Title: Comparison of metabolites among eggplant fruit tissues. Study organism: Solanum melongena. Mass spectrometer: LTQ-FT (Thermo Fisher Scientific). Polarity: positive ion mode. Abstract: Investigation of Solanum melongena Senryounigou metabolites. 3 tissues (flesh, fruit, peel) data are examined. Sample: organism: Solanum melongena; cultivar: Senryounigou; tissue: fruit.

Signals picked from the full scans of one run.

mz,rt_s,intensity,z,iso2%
380.042,867,7.0e2,-,-
610.234,867,6.7e2,-,-
382.029,867,5.3e2,-,-
391.274,867,5.1e2,-,-
405.448,872,7.6e2,-,-
252.140,875,2.6e3,-,-
540.612,875,1.7e3,-,-
294.264,875,7.5e2,-,-
810.962,877,1.5e3,-,-
499.338,880,2.8e3,-,-
251.126,880,2.7e3,-,-
1123.676,880,1.8e3,-,-
1139.703,880,1.1e3,-,-
609.269,880,1.0e3,-,-
380.022,880,1.0e3,-,-
380.027,880,9.0e2,-,-
125.566,880,7.8e2,-,-
485.313,882,3.3e3,-,-
1351.830,882,3.2e3,1,-
641.416,882,2.5e3,-,-
125.567,882,2.5e3,-,-
125.567,882,1.6e3,-,-
1139.612,882,1.6e3,-,-
249.206,882,1.4e3,-,-
378.016,882,1.2e3,-,-
811.376,882,1.0e3,-,-
811.443,882,1.0e3,-,-
391.272,882,7.8e2,-,-
376.019,884,1.3e3,-,-
631.199,886,2.1e3,-,-
611.286,886,1.0e3,-,-
1012.252,888,8.3e2,-,-
810.850,891,9.0e2,-,-
378.016,894,1.5e3,-,-
1120.730,896,1.5e3,-,-
1119.694,899,9.4e2,-,-
198.185,899,8.9e2,-,-
811.329,901,5.0e2,-,-
379.044,901,4.9e2,-,-
1102.750,904,1.0e3,-,-
235.146,907,2.8e3,-,-
391.287,907,1.5e3,-,-
379.029,907,7.1e2,-,-
625.248,907,6.5e2,-,-
1118.596,907,5.8e2,-,-
609.216,907,4.7e2,-,-
540.614,909,1.3e3,-,-
1494.629,909,1.2e3,-,-
405.196,909,9.0e2,-,-
1101.613,912,1.3e3,1,-
811.465,912,6.2e2,-,-
405.203,912,5.9e2,-,-
377.041,915,9.9e2,-,-
376.053,915,6.9e2,-,-
953.281,917,1.7e3,-,-
617.236,917,1.6e3,-,-
1124.679,917,7.7e2,-,-
1139.698,917,5.6e2,-,-
379.039,920,1.9e3,-,-
1118.814,920,9.4e2,-,-
1146.754,920,6.8e2,-,-
304.637,920,6.8e2,-,-
235.187,920,5.3e2,-,-
624.223,923,1.6e3,-,-
1118.777,925,1.1e3,-,-
811.919,928,2.2e3,-,-
405.197,928,8.0e2,-,-
391.294,928,5.1e2,-,-
469.354,931,1.4e3,-,-
609.196,931,1.3e3,-,-
304.641,931,1.0e3,-,-
378.029,931,1.0e3,-,-
1101.824,931,6.8e2,-,-
391.284,933,2.2e3,-,-
378.016,933,1.6e3,-,-
707.147,933,1.1e3,-,-
380.038,933,9.0e2,-,-
1101.577,933,8.8e2,1,-
724.210,936,3.1e3,-,-
376.019,936,1.4e3,-,-
381.035,936,1.3e3,-,-
810.827,936,1.1e3,-,-
266.232,936,8.7e2,-,-
810.893,939,1.0e3,-,-
380.043,939,7.8e2,-,-
379.044,939,6.1e2,-,-
1104.710,941,1.2e3,-,-
1102.538,941,8.2e2,-,-
294.264,944,8.9e2,-,-
610.311,944,8.3e2,-,-
540.947,952,2.0e3,-,-
377.042,952,1.3e3,-,-
448.180,960,3.0e3,-,-
198.185,960,9.1e2,-,-
391.287,962,1.9e3,-,-
811.397,962,9.2e2,-,-
617.234,968,3.0e3,-,-
543.713,968,2.6e3,2,-
1494.633,968,1.4e3,-,-
1119.693,968,1.1e3,-,-
637.712,974,2.3e3,-,-
601.210,974,1.2e3,-,-
1101.533,974,1.1e3,-,-
1102.617,974,1.0e3,-,-
472.245,976,2.5e3,-,-
205.099,976,1.7e3,-,-
376.019,976,1.4e3,-,-
1119.783,976,7.6e2,-,-
378.016,979,1.4e3,-,-
1123.677,979,1.2e3,-,-
610.260,979,1.1e3,-,-
811.374,979,9.1e2,-,-
1101.579,979,7.4e2,-,-
609.242,981,1.2e3,-,-
235.170,981,6.5e2,-,-
1012.252,984,3.1e3,-,-
810.943,984,2.0e3,-,-
605.226,984,1.1e3,-,-
294.264,987,1.1e3,-,-
304.638,987,1.0e3,-,-
376.018,989,1.3e3,-,-
249.206,989,1.2e3,-,-
603.245,992,1.4e3,-,-
810.390,992,1.2e3,-,-
611.287,992,9.0e2,-,-
1118.815,992,8.2e2,-,-
841.276,992,6.0e2,-,-
502.237,994,1.5e3,-,-
301.607,994,1.4e3,-,-
626.280,997,1.3e3,-,-
822.309,1001,3.2e3,1,-
378.039,1001,2.8e3,-,-
840.347,1001,7.3e2,-,-
840.247,1001,6.7e2,-,-
376.032,1004,1.3e3,-,-
198.185,1004,1.2e3,-,-
840.371,1004,1.1e3,-,-
1102.789,1004,1.1e3,-,-
540.948,1007,1.7e3,-,-
266.233,1007,1.3e3,-,-
840.270,1007,1.2e3,-,-
378.046,1007,9.5e2,-,-
565.727,1007,9.3e2,-,-
840.224,1007,8.7e2,-,-
810.349,1009,1.1e3,-,-
810.326,1009,1.0e3,-,-
304.634,1009,1.0e3,-,-
391.284,1015,2.3e3,-,-
822.329,1015,1.6e3,-,-
236.184,1015,1.5e3,-,-
1118.639,1017,6.6e2,-,-
376.012,1017,6.4e2,-,-
642.278,1023,2.4e3,-,-
609.228,1023,1.5e3,-,-
551.351,1025,1.9e3,-,-
603.245,1025,1.3e3,-,-
811.375,1025,1.1e3,-,-
1119.692,1025,9.7e2,-,-
379.031,1028,5.8e2,-,-
472.245,1031,2.5e3,-,-
249.206,1031,1.5e3,-,-
811.330,1031,1.2e3,-,-
551.853,1033,1.2e3,-,-
810.393,1033,1.1e3,-,-
1118.818,1033,9.6e2,-,-
198.186,1033,8.3e2,-,-
691.164,1036,3.3e3,-,-
829.596,1041,3.1e3,-,-
236.184,1041,2.0e3,-,-
1120.732,1041,1.3e3,-,-
810.828,1041,9.6e2,-,-
380.022,1041,9.4e2,-,-
378.050,1041,7.4e2,-,-
690.998,1043,3.4e3,3,-
1190.385,1043,2.6e3,-,-
1102.752,1043,1.2e3,-,-
900.018,1046,1.5e3,-,-
726.154,1050,2.6e3,-,-
118.367,1050,2.2e3,-,-
372.116,1050,2.0e3,-,-
372.110,1050,1.9e3,-,-
378.016,1050,1.8e3,-,-
377.041,1050,1.6e3,-,-
355.131,1050,1.4e3,-,-
378.029,1050,1.2e3,-,-
1102.535,1052,7.6e2,-,-
118.366,1054,2.4e3,-,-
118.366,1054,2.2e3,-,-
118.367,1054,2.0e3,-,-
118.365,1054,1.9e3,-,-
727.210,1054,1.9e3,-,-
380.038,1054,1.4e3,-,-
249.206,1054,1.2e3,-,-
177.554,1057,3.0e3,-,-
118.368,1057,1.6e3,-,-
118.363,1057,1.3e3,-,-
372.120,1059,3.3e3,-,-
470.229,1059,2.0e3,-,-
376.019,1059,1.7e3,-,-
266.232,1061,2.0e3,-,-
